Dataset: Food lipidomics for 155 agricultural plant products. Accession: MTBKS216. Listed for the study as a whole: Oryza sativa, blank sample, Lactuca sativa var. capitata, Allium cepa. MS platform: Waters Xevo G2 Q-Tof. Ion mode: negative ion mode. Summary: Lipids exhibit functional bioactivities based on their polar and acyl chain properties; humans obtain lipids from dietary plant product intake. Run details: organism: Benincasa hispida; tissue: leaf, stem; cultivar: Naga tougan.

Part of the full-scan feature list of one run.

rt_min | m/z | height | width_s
11.68 | 187.943 | 2.3e2 | 3
11.68 | 243.900 | 2.7e2 | 3
11.68 | 134.042 | 2.2e2 | 1
11.69 | 121.039 | 2.2e2 | 2
11.69 | 137.007 | 2.1e2 | 2
11.69 | 197.812 | 5.3e2 | 3
11.69 | 694.453 | 2.7e2 | 4
11.69 | 937.516 | 2.3e2 | 3
11.69 | 122.036 | 2.0e2 | 3
11.70 | 322.722 | 5.5e2 | 2
11.70 | 691.441 | 3.8e2 | 4
11.70 | 180.839 | 7.5e2 | 4
11.70 | 144.881 | 5.3e2 | 1
11.70 | 756.442 | 2.2e2 | 3
11.70 | 299.201 | 5.7e2 | 2
11.71 | 142.889 | 2.2e2 | 2
11.71 | 182.840 | 2.0e2 | 4
11.72 | 146.969 | 2.3e2 | 2
11.72 | 939.535 | 2.0e2 | 2
11.72 | 672.474 | 3.4e2 | 3
11.72 | 137.036 | 2.5e2 | 2
11.72 | 243.905 | 2.4e2 | 3
11.72 | 180.863 | 2.1e2 | 4
11.73 | 322.716 | 3.4e2 | 2
11.73 | 124.054 | 2.5e2 | 3
11.74 | 142.884 | 3.4e2 | 7
11.74 | 123.058 | 3.3e2 | 3
11.74 | 159.976 | 3.1e2 | 2
11.74 | 344.186 | 2.0e2 | 1
11.75 | 299.205 | 4.8e2 | 2
11.75 | 732.456 | 3.5e2 | 2
11.75 | 693.455 | 7.0e2 | 2
11.77 | 299.208 | 5.5e2 | 3
11.77 | 162.891 | 2.2e2 | 2
11.78 | 199.807 | 4.7e2 | 3
11.78 | 696.475 | 2.3e2 | 4
11.78 | 937.527 | 2.7e2 | 3
11.78 | 485.289 | 2.6e2 | 3
11.78 | 107.025 | 2.6e2 | 3
11.78 | 255.824 | 2.2e2 | 2
11.78 | 300.208 | 2.0e2 | 2
11.79 | 320.722 | 4.2e2 | 3
11.79 | 693.447 | 4.4e2 | 2
11.79 | 754.428 | 4.1e2 | 1
11.79 | 134.038 | 3.9e2 | 3
11.79 | 697.487 | 2.0e2 | 3
11.80 | 324.714 | 2.2e2 | 3
11.80 | 492.109 | 2.0e2 | 1
11.80 | 299.200 | 5.2e2 | 2
11.80 | 670.448 | 5.0e2 | 3
11.80 | 672.480 | 5.0e2 | 5
11.81 | 257.824 | 3.1e2 | 2
11.81 | 187.939 | 2.9e2 | 2
11.81 | 243.900 | 3.4e2 | 2
11.81 | 732.435 | 2.2e2 | 2
11.82 | 243.958 | 3.4e2 | 2
11.83 | 195.814 | 4.4e2 | 7
11.83 | 187.945 | 3.4e2 | 5
11.84 | 219.845 | 2.6e2 | 1
11.84 | 119.947 | 2.1e2 | 3
11.84 | 197.811 | 7.6e2 | 3
11.84 | 320.715 | 3.9e2 | 5
11.84 | 221.846 | 3.6e2 | 2
11.85 | 756.449 | 3.6e2 | 3
11.85 | 106.040 | 2.2e2 | 3
11.85 | 938.545 | 2.3e2 | 2
11.85 | 159.886 | 2.1e2 | 1
11.85 | 157.053 | 2.0e2 | 3
11.85 | 182.838 | 2.0e2 | 3
11.86 | 691.436 | 2.9e2 | 2
11.86 | 181.941 | 2.0e2 | 2
11.87 | 221.843 | 2.6e2 | 2
11.87 | 134.894 | 2.5e2 | 2
11.87 | 322.722 | 2.2e2 | 2
11.87 | 122.037 | 2.2e2 | 4
11.88 | 671.467 | 7.7e2 | 22
11.88 | 136.053 | 2.2e2 | 3
11.88 | 299.203 | 4.7e2 | 4
11.89 | 754.432 | 2.2e2 | 2
11.89 | 145.052 | 2.0e2 | 2
11.90 | 127.051 | 2.4e2 | 7
11.90 | 180.859 | 2.1e2 | 2
11.90 | 672.483 | 2.0e2 | 3
11.92 | 670.462 | 4.0e2 | 4
11.92 | 146.879 | 2.2e2 | 2
11.93 | 139.009 | 2.1e2 | 2
11.94 | 195.808 | 3.0e2 | 3
11.94 | 221.846 | 2.6e2 | 3
11.95 | 696.466 | 3.2e2 | 3
11.95 | 263.891 | 2.4e2 | 2
11.95 | 130.042 | 2.0e2 | 3
11.96 | 144.880 | 4.6e2 | 5
11.96 | 159.981 | 3.2e2 | 2
11.96 | 255.824 | 2.8e2 | 1
11.96 | 123.057 | 2.1e2 | 5
11.96 | 299.199 | 6.0e2 | 2
11.96 | 195.814 | 4.2e2 | 2
11.96 | 733.459 | 2.5e2 | 2
11.96 | 324.712 | 2.0e2 | 4
11.97 | 300.203 | 2.5e2 | 2
11.97 | 231.938 | 2.1e2 | 2
11.97 | 951.516 | 6.3e2 | 3
11.97 | 693.451 | 6.3e2 | 9
11.97 | 119.947 | 2.5e2 | 2
11.97 | 485.286 | 4.4e2 | 2
11.97 | 320.719 | 3.7e2 | 4
11.97 | 819.521 | 3.4e2 | 3
11.97 | 691.438 | 3.3e2 | 1
11.97 | 106.038 | 2.2e2 | 1
11.98 | 137.036 | 3.0e2 | 3
11.98 | 162.840 | 1.9e2 | 7
11.98 | 938.539 | 5.1e2 | 3
11.98 | 732.447 | 3.0e2 | 2
11.99 | 697.487 | 3.9e2 | 2
11.99 | 221.842 | 3.6e2 | 3
11.99 | 940.542 | 3.1e2 | 2
11.99 | 672.473 | 3.2e2 | 2
12.00 | 195.814 | 4.2e2 | 1
12.00 | 952.517 | 2.5e2 | 3
12.01 | 146.969 | 6.1e2 | 1
12.01 | 695.469 | 4.1e2 | 3
12.01 | 693.453 | 3.7e2 | 2
12.01 | 142.885 | 4.6e2 | 2
12.01 | 693.442 | 4.2e2 | 2
12.01 | 954.540 | 2.7e2 | 2
12.01 | 187.944 | 2.4e2 | 6
12.02 | 195.811 | 3.2e2 | 2
12.02 | 142.880 | 2.8e2 | 2
12.02 | 136.050 | 2.5e2 | 3
12.03 | 691.438 | 2.8e2 | 2
12.03 | 146.965 | 2.6e2 | 2
12.04 | 219.846 | 4.7e2 | 1
12.04 | 255.822 | 2.7e2 | 2
12.04 | 320.724 | 2.2e2 | 2
12.05 | 199.807 | 4.0e2 | 3
12.05 | 146.969 | 3.3e2 | 2
12.06 | 299.204 | 4.8e2 | 4
12.07 | 134.031 | 3.0e2 | 3
12.07 | 197.812 | 6.8e2 | 7
12.07 | 139.009 | 3.1e2 | 1
12.07 | 694.464 | 2.8e2 | 2
12.07 | 124.057 | 2.3e2 | 2
12.07 | 670.450 | 3.6e2 | 2
12.07 | 322.719 | 3.4e2 | 2
12.07 | 142.886 | 2.7e2 | 2
12.08 | 756.447 | 2.6e2 | 4
12.08 | 221.847 | 2.4e2 | 3
12.08 | 107.024 | 2.5e2 | 6
12.09 | 189.861 | 2.0e2 | 2
12.10 | 195.817 | 4.3e2 | 2
12.10 | 672.471 | 4.6e2 | 1
12.10 | 937.523 | 2.9e2 | 3
12.10 | 106.042 | 2.6e2 | 2
12.10 | 695.471 | 4.2e2 | 3
12.10 | 124.051 | 2.2e2 | 2
12.11 | 322.715 | 5.2e2 | 2
12.11 | 216.885 | 2.0e2 | 4
12.12 | 219.848 | 3.2e2 | 3
12.12 | 696.478 | 2.8e2 | 2
12.13 | 671.462 | 6.8e2 | 3
12.13 | 199.809 | 4.6e2 | 1
12.13 | 430.630 | 3.8e2 | 2
12.14 | 142.883 | 6.9e2 | 1
12.14 | 195.814 | 6.1e2 | 2
12.14 | 951.505 | 3.6e2 | 1
12.15 | 144.883 | 6.8e2 | 1
12.15 | 221.848 | 1.9e2 | 4
12.15 | 693.453 | 5.7e2 | 12
12.15 | 320.718 | 3.9e2 | 1
12.15 | 107.027 | 2.6e2 | 2
12.16 | 255.827 | 3.6e2 | 5
12.16 | 299.197 | 7.5e2 | 1
12.16 | 695.465 | 6.1e2 | 1
12.16 | 670.453 | 4.6e2 | 2
12.16 | 134.043 | 3.7e2 | 2
12.17 | 938.551 | 2.4e2 | 2
12.17 | 243.895 | 2.4e2 | 2
12.17 | 124.052 | 2.7e2 | 2
12.17 | 732.434 | 2.3e2 | 1
12.17 | 754.426 | 2.7e2 | 2
12.17 | 324.716 | 2.4e2 | 4
12.18 | 299.203 | 4.7e2 | 2
12.18 | 144.880 | 3.5e2 | 2
12.19 | 243.948 | 3.6e2 | 2
12.19 | 231.935 | 2.4e2 | 1
12.19 | 197.810 | 4.7e2 | 3
12.19 | 137.038 | 3.0e2 | 2
12.19 | 199.805 | 2.7e2 | 3
12.20 | 123.056 | 2.3e2 | 3
12.20 | 219.845 | 4.5e2 | 3
12.20 | 243.903 | 3.0e2 | 2
12.20 | 137.009 | 2.1e2 | 1
12.21 | 320.720 | 4.3e2 | 2
12.22 | 754.416 | 2.2e2 | 2
12.22 | 195.812 | 6.0e2 | 4
12.23 | 124.050 | 3.5e2 | 1
12.23 | 199.806 | 2.8e2 | 2
12.23 | 257.818 | 2.1e2 | 2
12.24 | 757.456 | 2.0e2 | 1
12.24 | 937.532 | 3.4e2 | 2
